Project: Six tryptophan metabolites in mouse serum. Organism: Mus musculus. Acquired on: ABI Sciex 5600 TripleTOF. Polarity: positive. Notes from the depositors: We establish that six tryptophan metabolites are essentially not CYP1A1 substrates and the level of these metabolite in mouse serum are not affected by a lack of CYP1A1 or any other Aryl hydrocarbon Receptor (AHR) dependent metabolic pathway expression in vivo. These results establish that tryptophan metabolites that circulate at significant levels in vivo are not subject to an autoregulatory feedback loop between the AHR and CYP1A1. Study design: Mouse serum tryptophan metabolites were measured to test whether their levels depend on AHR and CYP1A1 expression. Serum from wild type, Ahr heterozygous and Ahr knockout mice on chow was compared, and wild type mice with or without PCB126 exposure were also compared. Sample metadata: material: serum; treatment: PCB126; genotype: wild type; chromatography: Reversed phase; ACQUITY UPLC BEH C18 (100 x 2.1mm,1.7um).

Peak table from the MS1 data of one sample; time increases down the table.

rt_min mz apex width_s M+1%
18.26 790.5244 2.8e3 10 -
18.26 338.3423 2.5e3 33 -
18.37 325.2119 1.3e4 12 18
18.37 344.2440 2.7e3 12 -
18.41 281.2478 1.3e5 10 21
18.41 263.2371 9.8e4 10 24
18.41 337.1674 4.2e4 10 22
18.41 659.2875 1.5e4 10 38
18.41 245.2269 1.5e4 10 27
18.41 637.3065 1.4e4 10 46
18.41 543.4742 7.1e3 10 43
18.41 335.1687 6.9e3 12 -
18.41 319.1950 6.8e3 14 -
18.41 335.2201 6.7e3 10 -
18.41 614.4019 6.4e3 10 54
18.41 627.4331 6.2e3 33 -
18.41 654.3334 5.7e3 14 -
18.41 279.2326 5.4e3 10 -
18.41 561.4871 4.9e3 10 -
18.41 639.3903 4.6e3 10 -
18.41 297.2424 4.1e3 10 -
18.41 343.1711 4.1e3 14 -
18.41 303.2183 3.8e3 12 -
18.41 319.2245 3.7e3 10 -
18.41 211.1694 3.7e3 10 -
18.41 250.1780 3.5e3 43 -
18.41 197.1533 3.3e3 10 -
18.41 320.2004 3.2e3 10 -
18.41 225.1843 3.1e3 10 -
18.41 179.1433 3.1e3 10 -
18.41 334.1616 3.1e3 14 -
18.41 183.1373 3.0e3 10 -
18.41 744.5107 2.9e3 7 -
18.41 425.3117 2.8e3 95 -
18.41 352.1690 2.7e3 14 -
18.41 649.4683 2.7e3 10 -
18.41 193.1580 2.6e3 10 -
18.41 459.2513 2.5e3 17 -
18.41 575.3879 2.5e3 7 -
18.41 295.2280 2.4e3 10 -
18.41 470.3326 2.4e3 74 -
18.41 393.2001 2.3e3 10 -
18.41 360.2158 2.3e3 10 -
18.41 571.3936 2.3e3 17 -
18.45 313.2740 2.1e4 12 22
18.45 353.2666 8.1e3 10 -
18.45 375.2278 5.0e3 12 34
18.45 341.1611 3.1e3 17 -
18.45 512.3477 2.8e3 86 -
18.45 340.3577 2.6e3 97 -
18.45 309.2277 2.5e3 90 -
18.45 612.4074 2.4e3 12 -
18.45 555.3735 2.3e3 21 -
18.45 415.2333 2.3e3 12 -
18.49 331.2640 6.5e4 10 25
18.49 387.1844 4.5e3 10 36
18.49 669.4423 3.2e3 14 44
18.57 357.3008 2.6e4 12 24
18.57 339.2898 1.0e4 12 25
18.61 496.4208 3.9e3 29 34
18.65 457.3500 3.1e3 26 31
18.65 452.3947 3.0e3 29 -
18.73 510.3547 3.1e3 12 -
18.81 552.4027 1.5e5 12 34
18.81 574.3843 2.8e4 10 32
18.81 295.6787 4.6e3 10 32
18.81 483.3535 3.2e3 190 -
18.81 304.6652 3.0e3 10 50
18.81 122.0961 2.7e3 181 13
18.85 454.3039 2.4e3 121 30
19.17 357.3002 7.9e4 14 24
19.17 339.2895 2.3e4 14 23
19.17 265.2528 9.6e3 14 22
19.17 441.2517 3.3e3 14 28
19.17 198.1270 3.3e3 14 25
19.17 376.2738 2.8e3 12 47
19.21 379.2823 2.8e4 17 27
19.21 578.4185 2.6e3 17 -
19.29 410.2116 3.5e3 21 37
19.52 241.8840 6.5e3 17 18
